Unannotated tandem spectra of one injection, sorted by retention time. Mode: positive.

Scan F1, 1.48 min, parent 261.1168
+++ (50-100%): 136.069, 261.118
++ (10-50%): 107.041, 120.071, 154.065, 157.126
+ (0-10%): 84.074, 86.088, 91.044, 98.051, 108.047, 110.048, 110.065, 113.064, 114.067, 116.063, 119.040, 126.074, 137.073, 147.105, 153.055, 155.074, 171.111, 219.102, 233.125, 235.107, 244.160, 251.141

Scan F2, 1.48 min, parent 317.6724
+++ (50-100%): 129.094, 136.067, 244.120
++ (10-50%): 84.034, 84.071, 91.045, 119.041, 130.041, 147.068, 227.095, 256.156, 286.157, 292.157
+ (0-10%): 86.087, 101.063, 102.045, 115.077, 116.061, 137.070, 147.035, 148.052, 173.120, 199.108, 244.154, 245.123, 295.163, 309.158, 317.671

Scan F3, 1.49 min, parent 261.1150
+++ (50-100%): 136.067, 261.114
++ (10-50%): 98.050, 107.040, 154.065, 155.072
+ (0-10%): 84.070, 86.086, 91.044, 110.063, 113.061, 116.063, 118.056, 119.039, 120.072, 122.052, 127.073, 129.093, 130.076, 137.068, 147.035, 153.057, 157.127, 188.099, 233.122, 244.155, 245.144, 251.142

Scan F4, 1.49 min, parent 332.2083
+++ (50-100%): 187.137
++ (10-50%): 86.087, 188.138, 215.131
+ (0-10%): 84.034, 84.071, 87.088, 101.062, 118.078, 124.102, 129.093, 130.057, 132.067, 141.097, 142.116, 143.112, 159.084, 188.062, 197.120, 205.090, 211.103, 216.133, 231.164, 267.131, 270.114, 298.106, 316.122, 317.117

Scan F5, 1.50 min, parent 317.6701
+++ (50-100%): 136.066, 244.120
++ (10-50%): 84.034, 84.070, 91.044, 119.039, 129.093, 130.040, 147.067, 227.093, 256.154, 286.155, 292.156
+ (0-10%): 101.061, 102.045, 116.061, 137.070, 147.034, 148.052, 173.120, 197.120, 210.150, 244.153, 245.122, 275.128, 295.161, 309.157, 317.672

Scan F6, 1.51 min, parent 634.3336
+++ (50-100%): 244.119, 634.334
++ (10-50%): 129.093, 136.066, 147.067, 245.121, 292.155, 343.184, 391.221
+ (0-10%): 84.070, 86.086, 130.040, 130.094, 187.061, 210.151, 227.092, 229.110, 256.154, 293.158, 300.143, 328.152, 344.172, 373.211, 392.220, 399.213, 431.201, 528.256, 631.261

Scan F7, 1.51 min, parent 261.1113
+++ (50-100%): 261.112
++ (10-50%): 107.039, 136.065, 155.071
+ (0-10%): 86.086, 91.044, 98.049, 108.042, 113.061, 116.060, 119.038, 120.070, 127.076, 137.068, 147.034, 153.055, 154.063, 156.074, 157.122, 188.098, 219.101, 233.117, 234.120, 244.152

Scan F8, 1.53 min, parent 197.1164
+++ (50-100%): 197.116
++ (10-50%): 154.063, 169.123
+ (0-10%): 86.085, 98.049, 100.065, 124.101, 137.056, 141.129, 153.054, 155.066, 170.120

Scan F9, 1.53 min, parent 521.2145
+++ (50-100%): 261.109
++ (10-50%): 136.064, 262.113
+ (0-10%): 98.048, 107.038, 137.068, 147.033, 153.057, 154.062, 155.070, 188.095, 233.116, 263.119, 341.202

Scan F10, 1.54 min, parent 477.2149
+++ (50-100%): 229.142
++ (10-50%): 151.050, 214.041, 249.077
+ (0-10%): 86.086, 101.058, 110.060, 113.059, 120.070, 124.027, 130.037, 150.044, 157.085, 167.070, 168.054, 230.100, 230.144, 231.064, 244.081, 244.113, 250.079, 283.091, 284.094, 317.662, 357.161, 376.174, 413.220, 477.216

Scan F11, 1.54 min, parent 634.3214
+++ (50-100%): 244.114, 634.321
++ (10-50%): 129.090, 147.064, 391.213
+ (0-10%): 84.068, 130.037, 136.064, 181.083, 199.093, 210.147, 227.089, 229.102, 245.116, 246.121, 247.128, 254.134, 256.150, 275.125, 292.149, 343.178, 344.165, 345.167, 373.202, 392.215, 431.191, 488.260, 631.256

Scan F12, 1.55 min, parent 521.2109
+++ (50-100%): 261.108
++ (10-50%): 136.063, 262.111
+ (0-10%): 107.037, 119.037, 120.068, 137.066, 147.033, 154.061, 155.068, 188.094, 233.114, 263.114, 341.200

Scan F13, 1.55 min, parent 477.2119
+++ (50-100%): 229.140
++ (10-50%): 150.042, 151.049, 157.084, 214.039, 230.144, 249.076
+ (0-10%): 86.084, 102.043, 124.026, 125.030, 129.090, 141.054, 158.083, 168.053, 185.078, 205.051, 230.099, 231.146, 244.116, 250.079, 283.086, 312.177, 317.084, 376.171, 413.215, 459.198, 477.212

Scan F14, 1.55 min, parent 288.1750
+++ (50-100%): 143.106
++ (10-50%): 86.084, 171.100
+ (0-10%): 75.042, 84.034, 84.070, 87.088, 89.067, 90.043, 97.068, 116.060, 118.075, 120.068, 128.101, 130.072, 137.026, 144.108, 157.124, 160.062, 161.110, 172.104, 186.029, 197.118, 217.115, 230.125, 231.155, 257.086, 257.126

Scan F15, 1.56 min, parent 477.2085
+++ (50-100%): 229.139, 249.073
++ (10-50%): 150.043, 151.049, 157.082, 214.037, 230.097, 230.144
+ (0-10%): 86.082, 113.059, 120.069, 124.027, 148.045, 168.053, 169.053, 201.108, 205.051, 210.107, 244.115, 245.096, 246.098, 250.079, 251.072, 283.088, 289.088, 299.071, 317.081, 413.213

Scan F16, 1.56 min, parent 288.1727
+++ (50-100%): 143.104
++ (10-50%): 86.084, 120.068, 144.107, 171.098
+ (0-10%): 75.042, 84.034, 85.037, 87.087, 101.066, 106.037, 110.055, 116.055, 118.073, 126.046, 128.096, 130.073, 131.104, 155.066, 168.087, 172.107, 183.135, 191.071, 205.084, 217.063, 217.127, 227.080, 268.104

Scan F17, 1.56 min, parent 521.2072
+++ (50-100%): 261.106
++ (10-50%): 136.063, 262.109
+ (0-10%): 86.084, 107.036, 113.058, 116.057, 119.037, 120.069, 129.089, 137.064, 154.061, 155.067, 156.068, 231.050, 233.112, 244.111, 263.115, 289.093, 291.108, 317.083, 341.198, 360.671, 402.118

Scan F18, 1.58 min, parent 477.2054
+++ (50-100%): 229.137, 249.073
++ (10-50%): 151.049, 168.050, 214.038, 230.099, 230.140, 283.085, 299.071, 317.078, 477.204
+ (0-10%): 84.032, 84.068, 84.946, 86.084, 110.058, 120.065, 129.088, 136.063, 148.046, 150.040, 157.084, 243.115, 245.096, 246.097, 250.074, 271.082, 302.152

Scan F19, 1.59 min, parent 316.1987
+++ (50-100%): 129.087, 136.060, 173.111, 244.108
++ (10-50%): 84.030, 84.066, 86.083, 119.034, 130.035, 147.060, 148.043, 171.133, 199.164, 201.106, 227.085, 227.156, 244.145, 286.144, 292.145
+ (0-10%): 102.042, 116.056, 120.067, 137.063, 142.071, 203.124, 231.133, 245.113, 256.144

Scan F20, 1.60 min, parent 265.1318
+++ (50-100%): 120.065, 166.069, 265.131
++ (10-50%): 86.082, 116.055, 121.068, 157.117, 219.130, 244.142
+ (0-10%): 84.064, 98.047, 103.041, 110.057, 117.060, 118.060, 119.060, 126.040, 129.089, 147.096, 158.118, 167.070, 171.097, 175.100, 183.129, 191.115, 211.127, 245.142, 247.121

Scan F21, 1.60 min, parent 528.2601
+++ (50-100%): 183.130, 217.098, 312.166, 318.140, 528.260
++ (10-50%): 211.125, 313.169
+ (0-10%): 86.082, 120.049, 129.085, 153.086, 171.094, 181.078, 184.136, 199.089, 215.120, 218.100, 244.112, 244.141, 268.140, 300.130, 319.144, 341.191, 360.660, 365.192, 510.249, 511.257, 525.288

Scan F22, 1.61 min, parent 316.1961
+++ (50-100%): 86.082, 129.087, 136.060, 173.112, 199.162, 244.107, 286.141
++ (10-50%): 84.029, 84.067, 87.086, 91.040, 102.041, 116.055, 130.034, 137.063, 142.070, 147.029, 147.061, 148.045, 199.095, 201.104, 227.083, 227.154, 244.144, 245.112, 255.092, 292.140
+ (0-10%): 120.067

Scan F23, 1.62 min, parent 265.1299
+++ (50-100%): 120.065, 166.068
++ (10-50%): 84.066, 86.081, 87.084, 116.054, 117.059, 121.068, 129.086, 157.116, 158.115, 171.095, 211.125, 219.132, 244.144, 265.134
+ (0-10%): 84.029, 120.040, 131.032, 147.095, 156.056, 175.064, 191.113, 195.092, 199.092, 213.109, 226.123, 227.071

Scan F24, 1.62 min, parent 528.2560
+++ (50-100%): 217.097, 312.163, 318.138, 528.255
++ (10-50%): 183.130, 211.121, 313.167, 319.139, 341.186, 510.251
+ (0-10%): 86.081, 110.054, 171.096, 184.134, 199.088, 212.128, 218.100, 231.072, 244.106, 244.144, 268.139, 294.150, 300.128, 302.115, 360.659, 484.236, 511.255, 525.292

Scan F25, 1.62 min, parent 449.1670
+++ (50-100%): 104.037, 116.055, 185.073, 203.081, 247.087, 316.105
++ (10-50%): 86.081, 130.070, 136.058, 141.048, 157.081, 173.073, 175.088, 215.081, 248.091, 318.099, 334.114, 360.654, 361.158, 449.171
+ (0-10%): 84.030, 105.037, 117.058, 147.063, 173.110, 201.102, 279.107, 317.105

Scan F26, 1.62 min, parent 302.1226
+++ (50-100%): 302.122
++ (10-50%): 86.082, 116.054, 157.115, 188.053, 205.077
+ (0-10%): 84.029, 117.056, 118.054, 120.064, 125.055, 130.030, 132.075, 133.044, 136.060, 142.047, 143.064, 144.081, 146.042, 158.115, 159.074, 169.073, 173.073, 185.110, 200.127, 219.100, 236.068, 256.119

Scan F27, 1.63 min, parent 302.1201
+++ (50-100%): 302.120
++ (10-50%): 116.053, 157.116, 188.050, 205.074
+ (0-10%): 84.030, 86.081, 110.056, 115.036, 117.056, 118.050, 125.055, 130.047, 144.062, 146.042, 158.117, 159.072, 170.041, 183.121, 185.108, 186.115, 187.062, 189.051, 197.111, 206.078, 207.084, 256.119, 300.168

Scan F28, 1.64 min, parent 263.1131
+++ (50-100%): 116.054, 120.064
++ (10-50%): 84.063, 86.080, 157.115, 244.140, 263.113
+ (0-10%): 91.038, 98.045, 103.040, 117.053, 119.054, 121.067, 129.084, 137.060, 138.014, 141.046, 147.093, 158.118, 166.066, 167.071, 171.093, 189.091, 194.112, 203.053, 220.128, 245.066, 245.148

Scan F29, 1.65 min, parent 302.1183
+++ (50-100%): 302.118
++ (10-50%): 86.080, 157.114, 188.048, 205.074
+ (0-10%): 84.064, 115.034, 116.054, 118.047, 125.051, 129.087, 130.045, 132.068, 136.060, 142.047, 144.082, 146.040, 156.057, 158.118, 159.071, 170.041, 185.107, 186.110, 189.054, 206.076, 231.142, 256.123, 261.087

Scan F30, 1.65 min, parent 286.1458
+++ (50-100%): 116.053, 143.099
++ (10-50%): 84.027, 86.080, 117.056, 129.084, 130.046, 171.092
+ (0-10%): 75.040, 84.065, 87.082, 106.034, 110.052, 120.064, 132.083, 144.104, 157.078, 166.045, 169.040, 199.089, 211.096, 217.137, 226.138, 235.088, 243.117, 245.107, 248.108, 257.113

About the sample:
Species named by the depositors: Homo sapiens
Acquired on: maXis
Preparation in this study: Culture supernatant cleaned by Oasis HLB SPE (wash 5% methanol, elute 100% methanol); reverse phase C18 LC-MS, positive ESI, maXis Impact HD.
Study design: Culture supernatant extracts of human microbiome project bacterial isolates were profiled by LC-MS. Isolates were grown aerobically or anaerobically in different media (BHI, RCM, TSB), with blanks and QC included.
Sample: extract: SPE, 100% methanol elution; setting: aerobic; material: culture supernatant; strain: Staphylococcus epidermidis NIHLM001; medium: tryptic soy broth; method: C18 reverse phase, positive ESI, maXis Impact HD
Dataset: HMP cultures full set
Keywords: bacteria, cultures, gut
